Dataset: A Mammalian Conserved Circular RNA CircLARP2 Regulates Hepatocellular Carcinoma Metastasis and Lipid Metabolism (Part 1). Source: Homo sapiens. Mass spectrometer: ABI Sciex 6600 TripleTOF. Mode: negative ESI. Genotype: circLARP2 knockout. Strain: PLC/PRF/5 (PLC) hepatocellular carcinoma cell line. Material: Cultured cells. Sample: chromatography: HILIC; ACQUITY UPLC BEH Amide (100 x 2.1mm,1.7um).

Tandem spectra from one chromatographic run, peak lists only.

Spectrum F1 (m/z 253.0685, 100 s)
strong (>30%): 115.036
medium (5-30%): 59.013 61.991 71.049 137.025 157.122 171.138

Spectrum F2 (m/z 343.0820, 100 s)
strong (>30%): 59.014 61.990 74.023 115.038 116.925 150.057 226.065 265.228 283.250 343.084

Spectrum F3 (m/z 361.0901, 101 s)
strong (>30%): 59.009 61.989 83.049 92.926 115.039 129.051 343.086

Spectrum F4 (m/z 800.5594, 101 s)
strong (>30%): 281.253 744.552 800.548
medium (5-30%): 129.054 255.226 255.244 353.045 718.520 726.539 726.569 744.498 745.542 745.576 750.542

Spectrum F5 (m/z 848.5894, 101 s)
strong (>30%): 774.516 774.540 848.578
medium (5-30%): 115.038 116.931 327.231 328.233 353.035 375.024 744.556 745.557 766.540 774.586 800.556

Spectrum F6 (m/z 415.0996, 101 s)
strong (>30%): 74.009 192.047
medium (5-30%): 59.015 96.958 115.045 129.054 181.157 225.143 337.284 355.049 375.026 377.032 377.048
weak (<5%): 80.915

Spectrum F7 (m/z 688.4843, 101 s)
strong (>30%): 688.486
medium (5-30%): 192.053 253.214 255.228 281.258 452.274
weak (<5%): 168.038 168.049 227.191 355.039 375.016 530.985 686.383

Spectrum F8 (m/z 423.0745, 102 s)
strong (>30%): 114.039 169.098 255.230 287.139
medium (5-30%): 59.013 61.989 78.962 90.940 115.042 134.058 149.064 215.988 232.021 255.113

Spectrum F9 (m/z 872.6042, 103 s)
strong (>30%): 115.042 141.015 798.593 872.613
medium (5-30%): 87.042 129.054 279.232 375.029 698.462 698.510 699.505 742.524 790.548 798.565

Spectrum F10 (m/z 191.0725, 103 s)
strong (>30%): 59.015 100.940 116.929 117.025

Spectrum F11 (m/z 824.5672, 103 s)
strong (>30%): 730.585 750.537
medium (5-30%): 121.940 303.235 375.015 688.545 722.503 730.494 730.600 742.536 772.605 774.555 789.044 804.576

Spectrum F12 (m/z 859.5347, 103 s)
strong (>30%): 859.534
medium (5-30%): 61.985 115.032 129.062 281.234 353.032 715.513 716.487 742.563 750.530 774.524 785.579 824.487 824.535

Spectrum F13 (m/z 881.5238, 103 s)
strong (>30%): 790.541 881.519
medium (5-30%): 281.241 448.954 577.269 751.049 863.535 864.596 865.547

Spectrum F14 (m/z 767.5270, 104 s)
strong (>30%): 717.548 767.528
medium (5-30%): 253.216 279.239 281.253 283.257 303.228 304.239 375.026 376.017 376.039 716.544 717.503 717.571

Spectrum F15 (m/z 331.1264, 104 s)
strong (>30%): 61.986 174.055 181.161 206.149 224.161 225.147

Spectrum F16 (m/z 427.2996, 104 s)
strong (>30%): 61.992 353.045 391.008
medium (5-30%): 111.046 130.055 170.993 289.136 349.322 353.026 354.046 381.322 391.998

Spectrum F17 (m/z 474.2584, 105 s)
strong (>30%): 196.042 281.246 375.029 376.036
medium (5-30%): 129.051 134.045 187.014 192.006 353.032 354.059 390.994 391.011 392.992

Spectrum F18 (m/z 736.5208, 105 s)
strong (>30%): 301.205 375.037 658.445 658.466 687.528 736.522

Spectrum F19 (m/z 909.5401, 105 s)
strong (>30%): 744.517 744.556 790.533
medium (5-30%): 92.929 390.997 795.436 818.595 827.568 864.431 864.551

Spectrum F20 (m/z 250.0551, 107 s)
strong (>30%): 80.920 121.054 122.064 138.054 150.055
medium (5-30%): 45.992 80.911 116.984 132.011 166.050 168.069 179.058 216.009 235.120

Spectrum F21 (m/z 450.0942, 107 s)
strong (>30%): 61.987 114.038 117.959 169.094 199.020 243.011 255.111 287.134 391.011
medium (5-30%): 149.057 158.028 169.109 174.051 192.053

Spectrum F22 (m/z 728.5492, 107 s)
strong (>30%): 353.050 728.554
medium (5-30%): 267.234 281.243 375.021 375.031 720.479
weak (<5%): 253.207 253.222 255.234 282.246 436.270 464.306 464.321

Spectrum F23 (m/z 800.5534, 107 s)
strong (>30%): 327.228 353.045 726.541 728.478 728.512 728.558 729.074 729.096 729.544
medium (5-30%): 281.241 303.230 375.023 718.538 720.483

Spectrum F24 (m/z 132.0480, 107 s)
strong (>30%): 131.036

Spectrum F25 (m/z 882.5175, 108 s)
strong (>30%): 742.532 882.516
medium (5-30%): 279.246 281.250 719.495 743.521 766.551 808.571 816.550 816.590
weak (<5%): 96.959 111.015 121.026 253.207

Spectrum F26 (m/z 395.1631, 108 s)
strong (>30%): 59.011 61.989 123.041 199.103 329.181

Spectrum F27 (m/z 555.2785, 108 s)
strong (>30%): 353.050 375.023 464.324
medium (5-30%): 166.048 224.071 353.063 354.028 393.964 464.297 535.996

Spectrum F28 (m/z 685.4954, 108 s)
strong (>30%): 281.246 353.026 375.029 555.318 619.335

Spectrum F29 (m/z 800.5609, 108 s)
strong (>30%): 716.506 790.556
medium (5-30%): 327.223 327.238 716.555 717.525 726.511 750.560 791.541 791.572
weak (<5%): 227.205 253.207 255.223 255.237

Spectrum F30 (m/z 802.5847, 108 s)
strong (>30%): 283.247 327.236 716.468 716.513 716.540 726.527 728.505 728.535 790.553 800.536 802.577
medium (5-30%): 267.220 281.255 375.026

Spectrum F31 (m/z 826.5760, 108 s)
strong (>30%): 728.566 730.509 730.562 752.525 752.552 804.596
medium (5-30%): 255.234 267.229 303.228 376.023 391.022 438.006 690.493 722.484

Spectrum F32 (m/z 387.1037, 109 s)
strong (>30%): 59.012 141.018 157.072 157.086 174.051 255.107
medium (5-30%): 61.012 94.925 115.036 119.049 129.054 155.089 263.040 281.053

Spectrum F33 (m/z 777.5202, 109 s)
strong (>30%): 703.470 703.529 717.534 758.454 758.524 758.597
medium (5-30%): 61.984 61.992 253.214 254.223 255.228 281.244 303.231 330.237

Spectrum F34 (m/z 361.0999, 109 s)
strong (>30%): 59.016 61.988 101.057 115.033 118.029 175.059 176.048

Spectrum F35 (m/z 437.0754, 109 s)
strong (>30%): 353.056
medium (5-30%): 375.032
weak (<5%): 59.010 74.007 78.920 96.962 110.987 129.059 168.064 169.095 174.051 255.107 375.056 377.032

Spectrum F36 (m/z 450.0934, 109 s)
strong (>30%): 61.991 117.959 169.098 199.012 243.004 255.111 287.142 353.043 390.997
medium (5-30%): 114.042 149.061 250.051 282.253 375.018

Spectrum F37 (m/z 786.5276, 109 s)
strong (>30%): 199.018 243.013 259.033 282.248 287.130 287.146 353.029 353.045 375.018 390.073 712.480 786.521

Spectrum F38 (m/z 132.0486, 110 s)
strong (>30%): 131.038

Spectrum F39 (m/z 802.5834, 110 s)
strong (>30%): 728.551
medium (5-30%): 41.999 253.216 279.218 279.237 281.248 282.253 303.230 327.218 720.483 728.483 729.511 743.540 752.544

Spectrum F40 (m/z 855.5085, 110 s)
strong (>30%): 744.548
medium (5-30%): 281.246 745.538 745.572 768.564 818.559 818.595
weak (<5%): 742.211 773.523 781.598 818.474 819.628

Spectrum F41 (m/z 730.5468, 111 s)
strong (>30%): 281.246 716.521 730.543
medium (5-30%): 253.214 255.237 267.236 287.130 353.045 354.038 354.057 355.052 375.032 376.034 717.529

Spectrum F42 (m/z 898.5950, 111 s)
strong (>30%): 115.039 768.529 768.556
medium (5-30%): 59.016 116.929 129.054 141.018 253.216 279.227 281.243 716.502 716.525 718.550 768.579

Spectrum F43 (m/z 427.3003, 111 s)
strong (>30%): 61.990
medium (5-30%): 59.013 121.031 129.064 169.095 169.104 280.302 292.298 349.317 353.048 353.064 381.306 391.008 393.310

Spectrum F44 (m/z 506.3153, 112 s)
strong (>30%): 281.251
medium (5-30%): 61.990 253.227 349.324 353.043 354.041 354.062 375.021 376.034 377.021 391.014
weak (<5%): 44.998 59.013 192.035

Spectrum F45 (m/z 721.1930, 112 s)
strong (>30%): 192.051 301.210 301.225 302.221 355.073 387.095 659.477 659.509 659.534 721.201
medium (5-30%): 267.083 287.139 289.097 303.223

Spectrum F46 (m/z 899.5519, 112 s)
strong (>30%): 141.012 168.066 899.562
medium (5-30%): 115.042 116.929 129.054 289.097 437.280 721.178 721.514 722.518 881.515

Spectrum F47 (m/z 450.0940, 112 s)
strong (>30%): 61.988 117.957 169.097 255.116 287.142
medium (5-30%): 114.035 149.057 158.027 174.057 199.014 243.000 250.058 259.022 291.101

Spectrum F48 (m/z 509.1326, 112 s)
strong (>30%): 281.244 287.137
medium (5-30%): 114.042 119.946 150.059 152.992 157.078 169.095 174.060 281.048 353.048 375.013 464.310 509.133

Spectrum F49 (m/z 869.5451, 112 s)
strong (>30%): 61.991 754.566 754.597 795.531 795.567 795.615 796.578 828.588 869.537
medium (5-30%): 61.984 746.482 747.488 754.527 754.612

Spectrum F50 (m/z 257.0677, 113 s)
strong (>30%): 41.994 42.001 78.918 83.051 119.036 175.063 176.042 214.058 257.065

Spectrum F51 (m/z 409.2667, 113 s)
strong (>30%): 59.013 61.987 78.957 110.988 111.022 112.987 167.009 186.123 192.047 257.070 277.058 289.071 307.271 377.245

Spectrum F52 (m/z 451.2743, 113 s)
strong (>30%): 61.987 169.098 170.101 192.051 283.274 288.145 391.000 409.271
medium (5-30%): 78.955 117.954 199.014 243.007 260.045 287.139

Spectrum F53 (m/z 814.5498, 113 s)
strong (>30%): 740.532
medium (5-30%): 283.259 391.008 409.001 528.275 746.524 764.514 764.553

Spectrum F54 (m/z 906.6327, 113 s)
strong (>30%): 121.031 146.966 740.505 740.524 740.539 770.560 832.593 906.635
medium (5-30%): 119.942 119.969 253.220 740.562 743.529 764.530

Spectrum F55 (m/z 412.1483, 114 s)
strong (>30%): 212.062 244.094 353.040 354.046 375.021 376.028
medium (5-30%): 98.022 113.035 115.039 169.056 195.038 246.138 256.095 334.299

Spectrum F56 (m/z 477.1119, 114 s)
strong (>30%): 74.005 78.960 114.041 121.029 192.045 287.149 376.034
medium (5-30%): 61.987 115.041 120.967 129.052 135.051 157.079 158.062

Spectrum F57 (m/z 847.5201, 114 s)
strong (>30%): 61.987 773.582 774.539 847.510
medium (5-30%): 87.008 115.038 116.038 658.470 736.480 736.503 746.482 770.575 772.550 772.581

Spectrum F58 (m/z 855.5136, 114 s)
strong (>30%): 773.558 773.582 803.549 847.580 855.510
medium (5-30%): 61.989 94.924 96.964 115.042 282.248 353.048 375.048 781.571 847.551

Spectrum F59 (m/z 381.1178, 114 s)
strong (>30%): 59.013 146.965 225.136

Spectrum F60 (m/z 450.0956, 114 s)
strong (>30%): 61.987 117.956 243.006 287.139
medium (5-30%): 114.035 114.044 149.062 169.095 174.051 199.010 250.053 255.111 282.246 392.003

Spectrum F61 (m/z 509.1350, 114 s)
strong (>30%): 255.113 281.243 287.146
medium (5-30%): 61.984 114.041 116.926 117.956 149.057 156.026 157.081 158.023 169.095 169.100 375.032

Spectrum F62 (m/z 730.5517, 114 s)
strong (>30%): 255.225 267.232 281.246 287.144 353.042 375.026
medium (5-30%): 169.104 241.220 250.064 253.216 268.241 281.229 282.248 355.062

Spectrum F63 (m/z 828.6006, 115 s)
strong (>30%): 716.510 716.540 716.562 733.543 746.501 754.554 754.585 790.517 790.545 807.600
medium (5-30%): 61.986 96.958 255.232 306.242

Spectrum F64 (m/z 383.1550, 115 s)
strong (>30%): 74.023 267.165

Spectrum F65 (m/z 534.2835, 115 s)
strong (>30%): 114.036 167.998 169.100 250.051 281.234 287.130 287.144 288.135 309.279 365.103 375.032

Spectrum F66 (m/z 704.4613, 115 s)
strong (>30%): 138.978 255.239 281.231 281.250 327.221 327.236 353.053 451.253 506.289 506.324 580.271 687.450

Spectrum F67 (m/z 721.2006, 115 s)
strong (>30%): 716.521
medium (5-30%): 253.220 255.232 255.241 281.246 387.100 417.238 480.295 717.510 717.537 721.204
weak (<5%): 227.195 282.257 287.137

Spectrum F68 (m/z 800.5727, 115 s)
strong (>30%): 192.055 327.226 716.506 716.536 721.177 721.204 721.502 726.534 750.533
medium (5-30%): 279.234 281.224 283.236 301.203 327.236

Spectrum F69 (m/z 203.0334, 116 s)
strong (>30%): 77.041
medium (5-30%): 59.015 101.932 121.028

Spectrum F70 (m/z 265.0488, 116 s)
strong (>30%): 96.959
medium (5-30%): 42.002 61.989 77.038 79.957 114.021 121.026 179.043 180.028

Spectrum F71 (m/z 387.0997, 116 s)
strong (>30%): 59.014 61.987 157.072 174.058 255.115 307.269
medium (5-30%): 149.028 157.065 157.079 211.120 250.253 265.162 281.041 339.260

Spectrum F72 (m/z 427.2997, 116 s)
strong (>30%): 61.986 349.316
medium (5-30%): 42.001 169.096 174.060 207.190 255.115 280.304 287.139 353.034 390.983 391.998 393.293 393.326

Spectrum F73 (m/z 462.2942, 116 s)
strong (>30%): 165.052 287.146 321.328 349.327 377.015 381.300 393.293 401.243

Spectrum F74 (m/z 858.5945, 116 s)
strong (>30%): 115.038 743.517 784.559 784.586

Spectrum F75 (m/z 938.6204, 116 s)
strong (>30%): 179.030 180.015 744.536 802.577 822.523 880.601 906.592 938.614
medium (5-30%): 119.948 121.020 146.963 180.026 182.002 770.552

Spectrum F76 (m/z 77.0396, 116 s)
strong (>30%): 59.971

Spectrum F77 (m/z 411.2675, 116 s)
strong (>30%): 181.159 225.149 353.047 375.034
medium (5-30%): 61.989 74.021 98.023 115.054 169.058 198.174 212.070 333.293 376.036 377.274

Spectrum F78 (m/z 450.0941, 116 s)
strong (>30%): 61.989 169.095 243.004 287.132
medium (5-30%): 114.041 117.956 149.062 169.109 174.053 199.004 282.253 353.034 353.058 375.021

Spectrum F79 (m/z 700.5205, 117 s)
strong (>30%): 253.218 281.255
medium (5-30%): 153.001 179.030 192.037 193.035 237.187 251.199 254.221 255.232 282.253 287.146 671.470 671.499

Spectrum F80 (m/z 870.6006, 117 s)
strong (>30%): 168.067 281.246 700.513 756.473 756.520 756.543 756.601 796.577 796.601 796.629 870.605
medium (5-30%): 61.987 111.022 115.044

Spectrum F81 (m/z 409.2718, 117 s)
strong (>30%): 110.984 250.140
medium (5-30%): 59.016 78.952 78.962 96.957 121.031 169.007 192.049 255.228 265.152 281.043 351.189 377.247

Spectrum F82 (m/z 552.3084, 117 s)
strong (>30%): 218.071 224.073 283.233 283.247 287.139 327.228 409.280 552.306
medium (5-30%): 78.953 114.036 165.052 192.039 242.044 242.074

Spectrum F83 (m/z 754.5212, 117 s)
strong (>30%): 281.250 287.146 305.257 327.233 366.111 702.527 702.553 704.513
medium (5-30%): 152.996 253.198 256.117 267.239 279.227 291.227

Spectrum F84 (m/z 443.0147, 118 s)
strong (>30%): 397.021
medium (5-30%): 61.986 74.010 115.044 141.021 165.050 174.055 192.043 242.083 327.147 349.324 351.262 393.306 398.030

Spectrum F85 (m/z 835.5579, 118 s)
strong (>30%): 748.483 756.562 770.583 830.558 831.486
medium (5-30%): 75.010 281.246 745.541 748.541 751.107 761.533 762.479 762.518 830.465

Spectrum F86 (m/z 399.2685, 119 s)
strong (>30%): 321.297 365.278
medium (5-30%): 59.012 74.026 111.055 115.039 121.024 252.255 253.126 264.268 313.044 353.034 353.274 365.302

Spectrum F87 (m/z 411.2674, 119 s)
strong (>30%): 333.280 353.047 375.031
medium (5-30%): 61.987 98.022 113.033 212.068 321.290 354.051 365.278 373.851 374.999 376.034 377.274

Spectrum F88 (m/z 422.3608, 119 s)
strong (>30%): 59.015 61.987 74.023 114.039 149.057 156.035 156.074 169.102 172.005 255.111 255.232 287.144 375.031 422.359

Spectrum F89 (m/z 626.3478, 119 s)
strong (>30%): 169.093 327.233 552.299 552.328
medium (5-30%): 152.994 179.032 255.225 283.238 422.353

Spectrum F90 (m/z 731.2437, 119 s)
strong (>30%): 59.014 241.220 250.055 253.209 255.230 267.225 281.255 282.253 282.262 287.139 353.050 365.117 375.037 721.196

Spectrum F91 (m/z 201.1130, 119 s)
strong (>30%): 59.014 158.039
